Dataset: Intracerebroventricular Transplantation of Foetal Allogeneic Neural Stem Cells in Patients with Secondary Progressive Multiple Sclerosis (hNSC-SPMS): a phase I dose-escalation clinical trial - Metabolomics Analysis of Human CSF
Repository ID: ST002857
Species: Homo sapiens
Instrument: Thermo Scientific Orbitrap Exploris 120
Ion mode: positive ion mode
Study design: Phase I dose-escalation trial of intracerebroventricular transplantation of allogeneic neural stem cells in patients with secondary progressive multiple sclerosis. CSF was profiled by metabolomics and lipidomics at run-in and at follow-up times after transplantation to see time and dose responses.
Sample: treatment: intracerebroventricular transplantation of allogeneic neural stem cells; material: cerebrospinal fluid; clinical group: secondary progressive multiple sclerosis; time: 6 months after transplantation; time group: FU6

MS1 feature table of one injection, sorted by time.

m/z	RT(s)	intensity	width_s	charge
503.1213	187	2.4e5	2	1
515.1024	187	2.1e5	2	1
786.1651	187	1.2e5	3	1
567.1159	187	1.1e5	2	1
237.0801	187	1.0e5	1	-
522.2045	187	8.1e4	2	1
261.1309	187	7.2e4	22	-
449.1136	187	5.1e4	1	-
484.1052	187	4.7e4	1	-
828.8101	187	3.6e4	5	-
226.1802	187	6.8e5	1	1
845.1133	187	5.7e5	2	1
228.1958	187	3.5e5	1	1
413.3238	187	3.5e5	2	1
840.1578	187	3.0e5	1	1
209.1536	187	1.4e5	1	-
250.1777	187	8.8e4	2	-
208.1695	187	8.7e4	1	-
191.1430	187	5.3e4	1	-
476.2962	187	4.9e4	2	-
266.1726	187	4.9e4	2	-
567.8920	187	4.3e4	6	-
805.1213	187	3.9e4	2	1
354.3368	187	3.8e4	1	-
429.0888	188	2.7e5	2	1
376.3186	188	1.2e5	2	1
135.0029	188	1.2e5	14	-
244.1907	188	1.1e5	1	-
537.0692	188	7.4e4	1	-
198.1852	188	7.3e4	1	-
173.1324	188	5.7e4	2	-
677.1767	188	4.6e4	1	-
209.1774	188	4.4e4	1	-
431.3844	188	4.1e4	1	-
108.0684	188	4.1e4	3	-
447.0997	188	4.2e5	1	1
469.0814	188	1.2e5	2	1
163.0978	188	1.1e5	4	-
179.0927	188	1.1e5	1	-
176.1056	188	5.6e4	1	-
161.0822	188	4.9e4	3	-
155.1291	188	4.2e4	4	-
608.8773	188	2.8e5	12	-
723.3607	188	1.1e5	4	-
499.9049	188	7.7e4	11	-
422.8821	188	5.2e4	11	-
523.3218	188	5.0e4	2	-
415.3420	188	3.8e4	2	-
576.1062	188	4.0e4	7	-
113.0711	189	5.8e5	1	-
83.0605	189	2.7e5	3	-
369.2976	189	2.5e5	2	1
101.0712	189	8.4e4	1	-
872.2037	189	3.8e4	3	1
709.1487	189	3.1e5	2	1
859.1647	189	2.8e5	1	1
854.2092	189	5.9e4	1	-
724.3624	189	5.2e4	5	-
787.0898	189	4.9e4	2	1
704.1930	189	4.4e4	1	1
705.2123	189	4.1e4	10	1
857.1853	190	6.0e4	4	1
871.2029	190	4.7e4	3	-
707.1695	190	5.1e5	11	1
703.2144	190	1.4e5	2	-
703.4550	190	9.4e4	3	1
627.1192	190	8.7e4	5	1
905.0804	190	5.4e4	1	1
581.1147	190	4.5e4	2	1
619.1333	190	4.0e4	2	1
763.0840	190	8.5e4	2	1
552.1971	191	1.9e5	2	1
557.1525	191	1.1e5	2	1
614.1430	191	3.0e5	2	1
597.1167	191	1.0e5	2	1
670.4684	191	8.1e4	3	1
698.4996	191	5.4e4	4	1
408.3085	191	6.3e5	1	1
228.1958	191	3.3e5	2	1
675.4236	191	2.6e5	3	1
226.1802	191	2.1e5	2	1
244.1908	191	2.0e5	2	1
250.1777	191	7.5e4	2	-
209.1536	191	5.7e4	2	-
693.1174	191	3.9e4	3	1
556.8602	191	7.9e4	11	-
767.1361	191	4.2e4	3	1
571.1681	192	3.7e5	1	1
770.8514	192	1.6e5	6	-
431.9173	192	9.9e4	12	-
406.9526	192	3.6e4	11	-
83.0605	192	1.9e5	1	-
87.0918	192	1.5e5	1	-
575.1056	192	9.5e4	7	-
101.0712	192	8.4e4	1	-
110.5219	192	4.1e4	4	-
702.8639	192	3.2e5	12	1
838.8387	192	1.6e5	6	1
744.8523	192	8.7e4	6	-
649.1456	192	8.0e4	2	1
